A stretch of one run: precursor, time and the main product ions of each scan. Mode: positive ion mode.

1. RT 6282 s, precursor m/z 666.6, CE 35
+++ (> 50 %) at m/z 617.2.
++ (10–50 %) at m/z 252.0,279.2,363.4,434.9,480.2,492.4,625.8,634.6,649.8.

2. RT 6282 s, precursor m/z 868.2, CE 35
+++ (> 50 %) at m/z 564.0,801.9.
++ (10–50 %) at m/z 488.9,489.9,505.2,563.0,850.8.
+ (≤ 10 %) at m/z 282.4,653.6,765.5.

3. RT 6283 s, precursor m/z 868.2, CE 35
+++ (> 50 %) at m/z 581.2,802.7.
++ (10–50 %) at m/z 340.9,357.1,429.1,491.3,506.9,522.9,638.0,787.0.

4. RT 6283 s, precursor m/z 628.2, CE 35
+++ (> 50 %) at m/z 611.1,612.2.
++ (10–50 %) at m/z 371.7,477.0,543.5,566.4,579.5.
+ (≤ 10 %) at m/z 260.1,295.2,578.8.

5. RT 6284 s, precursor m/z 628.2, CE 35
+++ (> 50 %) at m/z 611.3.
++ (10–50 %) at m/z 372.0,507.3,579.2,594.1,610.3,612.3.
+ (≤ 10 %) at m/z 313.2,339.3,555.2.

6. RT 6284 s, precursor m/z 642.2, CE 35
+++ (> 50 %) at m/z 371.0.
++ (10–50 %) at m/z 223.0,297.1,355.2,429.0,444.9,623.6.
+ (≤ 10 %) at m/z 267.3,606.6,625.0.

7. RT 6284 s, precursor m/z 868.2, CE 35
+++ (> 50 %) at m/z 563.9,801.6.
++ (10–50 %) at m/z 327.1,356.9,490.0,505.0,563.1,579.0,580.3,785.2.

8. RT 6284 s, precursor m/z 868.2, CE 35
+++ (> 50 %) at m/z 355.4,565.0,803.0.
++ (10–50 %) at m/z 401.1,491.0,580.9,655.1,786.9,802.2,851.6.

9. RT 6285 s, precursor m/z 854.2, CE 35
+++ (> 50 %) at m/z 249.0,420.3,507.4,522.9,756.0.
++ (10–50 %) at m/z 681.7,726.9,800.7.

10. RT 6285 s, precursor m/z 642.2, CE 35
+++ (> 50 %) at m/z 355.1,371.0,444.9.
++ (10–50 %) at m/z 223.1,297.1,429.1.
+ (≤ 10 %) at m/z 207.0,267.0,281.2,623.5.

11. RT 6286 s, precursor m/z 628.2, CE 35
+++ (> 50 %) at m/z 611.3.
++ (10–50 %) at m/z 221.1,223.1,355.4,417.5,507.1,516.1,592.9,597.3.
+ (≤ 10 %) at m/z 579.3.

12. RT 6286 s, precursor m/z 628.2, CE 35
+++ (> 50 %) at m/z 373.0,447.0,612.0,613.5.
++ (10–50 %) at m/z 356.4,371.2,378.4,409.9,442.4,594.7.

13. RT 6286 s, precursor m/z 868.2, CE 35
+++ (> 50 %) at m/z 565.0,654.7,803.1.
++ (10–50 %) at m/z 357.2,371.1,474.9,476.3,564.2,802.4,838.1.

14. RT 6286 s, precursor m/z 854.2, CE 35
+++ (> 50 %) at m/z 437.1,800.8.
++ (10–50 %) at m/z 327.1,371.1,490.0,507.6,514.5,523.9,607.4,758.3.

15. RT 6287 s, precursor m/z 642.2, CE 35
+++ (> 50 %) at m/z 355.1,371.0,445.1.
++ (10–50 %) at m/z 223.0,267.1,429.2,592.8.
+ (≤ 10 %) at m/z 285.1,296.5,388.8.

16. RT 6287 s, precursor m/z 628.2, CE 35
+++ (> 50 %) at m/z 373.2,380.7,563.3,612.0.
++ (10–50 %) at m/z 223.2,309.2,371.2,447.1,486.4,594.8.

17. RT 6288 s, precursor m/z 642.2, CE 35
+++ (> 50 %) at m/z 355.1,356.1,371.2,372.0,446.1.
++ (10–50 %) at m/z 367.6,372.6,445.1,593.6,624.9.

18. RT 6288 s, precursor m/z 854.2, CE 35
+++ (> 50 %) at m/z 420.3,507.5,508.4,523.6,562.9.
++ (10–50 %) at m/z 371.3,515.5,570.5,714.4,771.0.

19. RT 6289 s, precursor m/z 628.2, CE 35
+++ (> 50 %) at m/z 373.1,611.9.
++ (10–50 %) at m/z 356.8,371.1,445.1,446.0,554.0,562.3,594.8,612.7.

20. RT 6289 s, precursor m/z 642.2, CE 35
+++ (> 50 %) at m/z 355.1,370.9,372.1,446.1.
++ (10–50 %) at m/z 222.9,356.1,429.0,430.1,444.9,594.0.

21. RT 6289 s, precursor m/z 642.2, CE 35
+++ (> 50 %) at m/z 357.2,370.7,373.0.
++ (10–50 %) at m/z 232.8,339.1,372.0,429.1,431.0,446.7,447.4.

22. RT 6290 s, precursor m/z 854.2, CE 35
+++ (> 50 %) at m/z 505.8,770.7,802.0.
++ (10–50 %) at m/z 479.0,537.6,565.5,722.3,745.6,753.4,837.5.

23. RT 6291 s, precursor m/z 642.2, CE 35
+++ (> 50 %) at m/z 371.0,372.1,446.1.
++ (10–50 %) at m/z 208.0,267.4,355.1,356.1,430.0,444.8,593.6.

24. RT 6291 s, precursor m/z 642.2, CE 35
+++ (> 50 %) at m/z 371.0,373.0.
++ (10–50 %) at m/z 269.2,355.1,357.2,431.1,445.0,447.0,594.7,627.0.

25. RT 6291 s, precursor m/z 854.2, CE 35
+++ (> 50 %) at m/z 347.0,443.7,801.7,837.0.
++ (10–50 %) at m/z 325.2,538.2,563.2,587.5,731.5,787.6.

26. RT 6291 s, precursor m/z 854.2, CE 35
+++ (> 50 %) at m/z 638.9,755.7,795.2,803.0,837.2.
++ (10–50 %) at m/z 573.7,579.1,580.9,590.7,838.8.

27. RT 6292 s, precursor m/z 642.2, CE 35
+++ (> 50 %) at m/z 371.0,373.0.
++ (10–50 %) at m/z 223.0,296.9,355.2,357.1,371.9,431.1,447.1,594.6.

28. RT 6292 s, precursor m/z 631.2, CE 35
+++ (> 50 %) at m/z 613.4.
++ (10–50 %) at m/z 223.0,358.0,373.1,438.8,459.7,508.5,548.3,581.8,595.5.

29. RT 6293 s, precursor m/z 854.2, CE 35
+++ (> 50 %) at m/z 458.3,823.6,837.5.
++ (10–50 %) at m/z 391.7,404.3,435.5,475.1,787.3,801.5,802.2.

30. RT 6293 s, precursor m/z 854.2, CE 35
+++ (> 50 %) at m/z 376.6,565.3,676.4,677.5,721.6,754.8,789.7,802.9.
++ (10–50 %) at m/z 432.3,837.7.

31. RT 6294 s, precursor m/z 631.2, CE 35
+++ (> 50 %) at m/z 595.9,613.2.
++ (10–50 %) at m/z 373.0,374.2,483.4,533.4,581.2,585.2,595.2,614.3.

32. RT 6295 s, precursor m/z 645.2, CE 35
+++ (> 50 %) at m/z 372.1,373.0,374.0.
++ (10–50 %) at m/z 356.2,357.1,358.1,446.9,448.1,595.4,596.1.

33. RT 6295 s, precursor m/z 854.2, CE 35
+++ (> 50 %) at m/z 549.5,573.6,652.6,684.2,728.2,837.6.
++ (10–50 %) at m/z 281.4,466.8,524.5,766.7.

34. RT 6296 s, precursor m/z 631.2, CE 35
+++ (> 50 %) at m/z 595.8,612.8,613.6.
++ (10–50 %) at m/z 351.2,357.4,374.1,569.5,581.1,594.8,599.3.

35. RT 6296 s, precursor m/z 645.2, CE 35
+++ (> 50 %) at m/z 358.2,371.9,373.0,374.0.
++ (10–50 %) at m/z 356.2,357.1,370.8,445.7,448.0,595.4.

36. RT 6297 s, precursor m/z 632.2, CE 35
+++ (> 50 %) at m/z 614.5.
++ (10–50 %) at m/z 315.4,343.3,357.0,472.1,485.3,529.2,595.5,597.0,613.6.

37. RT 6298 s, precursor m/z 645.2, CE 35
+++ (> 50 %) at m/z 357.1,372.0,373.0,374.0.
++ (10–50 %) at m/z 356.1,358.1,371.0,447.0,448.0,595.7.

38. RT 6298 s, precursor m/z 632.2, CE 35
+++ (> 50 %) at m/z 371.4,418.4,432.4,483.1,507.1,512.5,529.4,563.6,585.5,613.6.

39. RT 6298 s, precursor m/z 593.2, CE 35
+++ (> 50 %) at m/z 355.1,575.3.
++ (10–50 %) at m/z 267.1,281.1,371.1,517.7,543.0,557.2,561.3,574.7.

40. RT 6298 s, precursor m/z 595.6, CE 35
+++ (> 50 %) at m/z 576.7.
++ (10–50 %) at m/z 577.7.
+ (≤ 10 %) at m/z 330.4,331.4,578.7.

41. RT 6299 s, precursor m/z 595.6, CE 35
+++ (> 50 %) at m/z 576.7.
++ (10–50 %) at m/z 330.3,577.7.
+ (≤ 10 %) at m/z 313.3,331.4,340.4,578.6.

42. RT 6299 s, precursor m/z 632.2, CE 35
+++ (> 50 %) at m/z 268.1,308.3,357.2,372.9,437.6,565.6,573.8,595.7,596.7.
++ (10–50 %) at m/z 505.0.

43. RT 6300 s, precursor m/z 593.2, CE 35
+++ (> 50 %) at m/z 355.1,525.1,575.1,575.8.
++ (10–50 %) at m/z 423.5,534.4,547.2,561.6,574.4,576.9.

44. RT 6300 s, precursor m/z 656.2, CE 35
+++ (> 50 %) at m/z 355.1,371.0,639.4.
++ (10–50 %) at m/z 297.1,352.5,386.2,397.7,429.1,433.3,445.0.

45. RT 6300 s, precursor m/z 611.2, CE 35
+++ (> 50 %) at m/z 476.6,529.3,561.3,575.2,592.6.
++ (10–50 %) at m/z 524.0,544.4,551.4,579.5,596.7.

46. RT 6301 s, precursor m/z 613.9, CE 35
+++ (> 50 %) at m/z 532.9.

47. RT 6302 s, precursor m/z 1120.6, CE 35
+++ (> 50 %) at m/z 1099.6.

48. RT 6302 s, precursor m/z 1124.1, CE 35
+++ (> 50 %) at m/z 377.8,446.7,811.0,1047.8.
++ (10–50 %) at m/z 323.0.

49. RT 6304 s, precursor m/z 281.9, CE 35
+++ (> 50 %) at m/z 241.0.
++ (10–50 %) at m/z 247.3,265.3.
+ (≤ 10 %) at m/z 181.2,191.1,271.1.

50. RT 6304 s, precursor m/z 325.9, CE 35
+++ (> 50 %) at m/z 269.3,284.7.
++ (10–50 %) at m/z 268.2,281.9.
+ (≤ 10 %) at m/z 155.1,187.2,228.7,270.1.

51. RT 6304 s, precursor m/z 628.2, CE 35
+++ (> 50 %) at m/z 389.6,415.0,444.8,516.3,524.8,564.4,610.1.
++ (10–50 %) at m/z 370.9,459.5,592.8.

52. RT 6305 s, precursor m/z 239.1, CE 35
+++ (> 50 %) at m/z 221.2.
+ (≤ 10 %) at m/z 161.0,221.9.

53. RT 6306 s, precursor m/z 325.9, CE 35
+++ (> 50 %) at m/z 269.2.
++ (10–50 %) at m/z 268.2,282.1,284.8,326.3.
+ (≤ 10 %) at m/z 211.3,274.3,284.0,293.5,311.4.

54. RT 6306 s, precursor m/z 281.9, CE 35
+++ (> 50 %) at m/z 240.8.
++ (10–50 %) at m/z 247.2,265.2.
+ (≤ 10 %) at m/z 106.8,109.2,258.4,261.6,263.3.

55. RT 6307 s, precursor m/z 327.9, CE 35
+++ (> 50 %) at m/z 309.6.
++ (10–50 %) at m/z 227.0,231.0,241.4,286.7,297.2,300.3,304.8,311.0,311.7.

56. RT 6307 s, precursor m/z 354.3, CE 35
+++ (> 50 %) at m/z 313.1.
++ (10–50 %) at m/z 331.0.
+ (≤ 10 %) at m/z 267.2,295.3,313.9,354.1.

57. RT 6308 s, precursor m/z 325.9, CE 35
+++ (> 50 %) at m/z 269.3.
++ (10–50 %) at m/z 268.2,284.7,308.3.
+ (≤ 10 %) at m/z 115.0,212.1,262.9,270.1,282.0,298.4.

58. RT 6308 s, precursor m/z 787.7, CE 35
+++ (> 50 %) at m/z 768.9,769.8.
++ (10–50 %) at m/z 640.7,671.9,681.4,732.9,741.3,744.3,756.4,788.0.

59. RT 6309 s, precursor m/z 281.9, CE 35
+++ (> 50 %) at m/z 241.0.
++ (10–50 %) at m/z 247.3,265.3.
+ (≤ 10 %) at m/z 205.1,258.6,261.3,263.2,264.4.

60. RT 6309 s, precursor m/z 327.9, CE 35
+++ (> 50 %) at m/z 286.8,309.3.
++ (10–50 %) at m/z 249.0,304.5,306.9,310.3,311.3.
+ (≤ 10 %) at m/z 242.8,306.0,328.1.

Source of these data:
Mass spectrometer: LTQ-FT (Thermo Fisher Scientific)
Run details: blank or medium control
Data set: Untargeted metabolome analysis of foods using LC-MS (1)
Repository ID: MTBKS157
